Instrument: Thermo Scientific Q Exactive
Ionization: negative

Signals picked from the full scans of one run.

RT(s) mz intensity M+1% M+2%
734 115.040 3.9e5 - -
734 265.082 3.4e5 16 -
734 125.899 1.7e5 - -
734 89.024 7.5e5 - -
734 122.045 4.8e5 - -
735 87.009 2.4e5 - -
735 245.216 1.7e5 - -
735 220.949 6.1e5 - -
735 221.161 3.9e5 - -
735 92.006 2.9e5 - -
735 246.100 6.6e5 - -
735 247.101 4.7e5 - -
735 148.051 4.6e5 - -
735 327.100 3.7e5 - -
735 114.936 3.2e5 - -
735 245.220 2.8e5 - -
735 103.022 1.6e5 - -
736 185.156 8.1e5 - -
736 166.062 7.0e5 - -
736 92.063 2.9e5 - -
736 74.044 1.7e5 - -
736 118.082 1.2e5 - -
736 221.158 6.6e5 - -
736 119.035 2.5e5 - -
736 223.157 2.1e5 - -
736 73.020 3.9e5 - -
736 116.934 1.5e5 - -
737 220.946 6.3e5 - -
737 222.942 2.0e5 - -
737 173.004 1.3e5 - -
737 117.999 1.3e5 - -
737 125.018 5.3e5 - -
737 131.044 4.7e5 - -
737 165.040 4.3e5 - -
737 125.900 2.3e5 - -
737 117.038 6.5e5 - -
737 123.902 6.1e5 - -
737 183.069 5.7e5 - -
737 219.037 1.2e5 - -
738 161.045 1.3e5 - -
738 73.020 3.5e5 - -
738 76.039 2.3e5 - -
738 183.060 1.7e5 - -
739 376.066 5.3e5 13 -
739 73.029 4.4e5 - -
739 115.040 4.3e5 - -
739 134.047 2.2e5 - -
739 184.994 7.4e5 - -
739 220.946 6.0e5 - -
739 221.154 3.7e5 - -
739 92.006 2.6e5 - -
739 87.009 2.5e5 - -
739 222.942 1.9e5 - -
739 113.024 2.0e5 - -
739 125.900 2.0e5 - -
740 185.158 6.4e5 - -
740 92.063 2.5e5 - -
740 74.044 1.4e5 - -
740 77.015 1.2e5 - -
741 184.996 6.9e5 - -
741 114.056 4.2e5 - -
741 228.081 4.1e5 - -
742 221.155 2.9e5 - -
742 244.975 2.3e5 - -
742 222.945 1.8e5 - -
742 247.947 1.2e5 - -
742 245.217 1.7e5 - -
742 185.155 6.2e5 - -
742 134.047 2.4e5 - -
742 92.062 2.3e5 - -
742 223.154 1.4e5 - -
743 114.056 4.7e5 - -
743 125.900 2.1e5 - -
743 91.031 6.0e5 - -
743 220.950 3.4e5 - -
743 244.977 1.6e5 - -
743 114.936 3.3e5 - -
743 92.006 2.1e5 - -
744 125.900 2.1e5 - -
744 227.086 1.8e5 - -
745 114.056 5.2e5 - -
745 362.102 2.4e5 16 -
745 92.005 1.9e5 - -
745 131.044 3.3e5 - -
746 196.054 1.7e5 - -
747 184.994 3.6e5 - -
747 152.986 3.1e5 - -
747 220.945 2.6e5 - -
748 125.900 2.3e5 - -
748 114.936 3.6e5 - -
749 221.160 1.5e5 - -
749 98.007 2.7e5 - -
750 185.159 2.0e5 - -
750 125.018 5.8e5 5 -
750 156.030 2.6e5 - -
750 112.040 2.8e5 - -
751 119.947 2.5e5 - -
751 331.097 1.2e5 - -
753 185.158 1.6e5 - -
753 336.060 2.5e5 - -
753 144.957 1.6e5 - -
756 253.086 5.6e5 10 -
756 145.070 2.5e5 - -
757 166.996 2.0e5 - -
758 136.051 3.3e5 - -
758 147.018 2.2e5 - -
758 102.056 8.5e5 5 -
758 370.108 2.1e5 - -
758 76.970 1.5e5 - -
758 332.992 1.5e5 14 -
759 229.991 3.7e5 - -
760 144.959 2.2e5 - -
761 166.014 3.5e5 - -
761 145.069 2.3e5 - -
762 269.002 4.2e5 10 -
762 94.030 7.8e5 - -
762 259.129 4.7e5 13 -
763 182.009 8.6e5 - -
764 101.061 2.3e5 - -
764 136.051 2.3e5 - -
765 304.061 3.9e5 - -
766 513.074 1.9e5 14 -
766 491.093 2.6e5 15 -
767 166.022 1.2e5 - -
767 303.001 2.0e5 - -
767 327.046 1.8e5 10 -
768 330.020 3.4e5 - -
770 172.958 1.4e5 - -
771 320.073 2.8e5 10 -
772 161.045 4.8e5 7 -
772 265.083 4.0e5 12 -
772 171.066 1.2e5 - -
773 353.083 1.4e5 - -
773 290.088 2.5e5 12 -
774 159.030 9.1e5 - -
775 134.894 9.9e5 - -
775 208.934 1.4e5 - -
775 136.891 3.0e5 - -
775 250.981 1.5e5 - -
776 254.015 1.7e5 - -
777 356.171 1.4e5 - -
777 376.066 6.4e5 11 -
779 192.990 1.5e5 - -
779 190.015 1.3e5 - -
780 235.953 4.9e5 - -
780 309.040 2.3e5 - -
780 99.006 2.2e5 - -
780 362.102 2.2e5 15 -
781 131.046 2.5e5 - -
783 212.067 2.1e5 - -
784 278.000 7.0e5 - -
784 320.047 3.5e5 - -
786 224.023 6.8e5 - -
786 253.086 4.9e5 9 -
788 152.986 4.1e5 - -
788 148.991 1.4e5 - -
790 83.025 7.4e5 - -
790 273.052 2.9e5 - -
790 254.981 1.8e5 - -
790 207.081 1.4e5 - -
791 332.992 5.1e5 - -
791 229.991 5.1e5 - -
791 202.072 4.1e5 - -
791 306.048 1.8e5 - -
791 166.996 1.7e5 - -
791 122.024 1.6e5 - -
791 313.017 1.5e5 - -
791 139.982 1.5e5 - -
793 145.069 5.7e5 - -
793 269.002 2.8e5 - -
793 78.035 2.0e5 - -
793 306.028 1.4e5 - -
793 101.056 1.3e5 - -
793 156.001 1.2e5 - -
793 239.014 1.2e5 - -
795 114.936 7.9e5 - -
795 118.093 4.5e5 - -
795 277.050 4.1e5 11 -
795 99.009 4.0e5 - -
795 144.960 3.2e5 - -
795 249.052 2.6e5 - -
795 203.023 1.5e5 - -
795 159.066 1.4e5 - -
796 170.046 4.4e5 - -
796 153.981 2.8e5 - -
796 122.975 1.7e5 - -
796 273.034 1.4e5 - -
797 280.028 1.5e5 - -
798 165.040 2.6e5 - -
798 245.114 2.3e5 13 -
798 234.062 1.8e5 - -
798 231.014 1.4e5 - -
798 99.045 1.3e5 - -
799 259.091 6.5e5 12 5
799 203.028 5.2e5 - -
799 116.934 3.4e5 - -
799 127.897 2.5e5 - -
799 176.009 2.0e5 - -
799 101.061 1.7e5 - -
799 79.957 1.6e5 - -
